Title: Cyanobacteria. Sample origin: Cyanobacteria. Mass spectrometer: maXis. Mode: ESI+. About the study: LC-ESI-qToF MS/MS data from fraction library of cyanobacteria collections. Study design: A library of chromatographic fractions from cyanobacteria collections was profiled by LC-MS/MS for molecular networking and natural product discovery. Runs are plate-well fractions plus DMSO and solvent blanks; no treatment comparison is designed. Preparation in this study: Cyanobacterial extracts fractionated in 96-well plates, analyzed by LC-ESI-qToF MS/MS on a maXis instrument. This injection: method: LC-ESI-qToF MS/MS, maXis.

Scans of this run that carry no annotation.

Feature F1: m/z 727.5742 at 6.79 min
strong (>30%): 725.453
medium (5-30%): 151.077 152.067 229.810 238.144 289.083 309.234 323.148 407.224 430.281 654.904 724.450 724.525 725.392

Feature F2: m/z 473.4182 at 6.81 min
strong (>30%): 126.095 188.102 205.068 217.117 265.169 266.055 321.202 358.143 429.134 440.248 470.298 470.786 471.293 471.356

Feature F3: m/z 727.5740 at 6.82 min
strong (>30%): 561.453 725.461
medium (5-30%): 113.062 128.107 216.124 226.945 233.141 259.094 261.151 320.240 532.365 562.449 563.449 672.311

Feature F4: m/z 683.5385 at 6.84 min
strong (>30%): 179.087 229.072 335.286 357.051 387.313 390.114 493.252 505.578 562.224 567.219 582.251 617.362 663.467 681.430

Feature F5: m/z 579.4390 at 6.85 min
strong (>30%): 157.101 220.930 236.030 243.082 271.153 315.193 383.107 400.897 450.696 467.224 559.430 562.818 577.248 577.487

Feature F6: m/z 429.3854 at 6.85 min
strong (>30%): 133.084 299.207 312.194 319.123 321.744 349.147 352.188 391.310 426.258 426.326 426.765 427.257 427.294 427.758

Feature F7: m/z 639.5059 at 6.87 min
strong (>30%): 111.042 184.080 200.101 204.095 215.090 317.192 357.221 471.693 505.220 510.417 548.262 579.922 597.208 634.835

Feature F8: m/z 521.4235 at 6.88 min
strong (>30%): 104.108 180.956 508.118 518.402 518.976 519.838
medium (5-30%): 132.099 155.070 211.035 261.085 268.951 374.826 375.069 519.257

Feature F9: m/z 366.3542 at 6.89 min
strong (>30%): 193.838 208.138 220.079 229.145 234.144 240.187 243.141 273.115 286.310 311.151 323.195 337.702 353.193 364.286

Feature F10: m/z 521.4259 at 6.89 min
strong (>30%): 139.040 480.481 518.405 519.412
medium (5-30%): 155.040 167.045 361.143 363.347 374.156 389.160 461.717 473.484 507.993 511.222

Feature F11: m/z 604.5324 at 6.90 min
strong (>30%): 265.150 309.195 364.189 393.261 440.152 447.265 468.187 536.833 569.879 571.448 573.290 587.410 589.419 602.436

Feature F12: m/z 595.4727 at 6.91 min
strong (>30%): 97.038 110.040 184.070 215.102 309.241 345.158 421.139 436.315 545.582 573.281 579.356 580.355 591.862 593.468
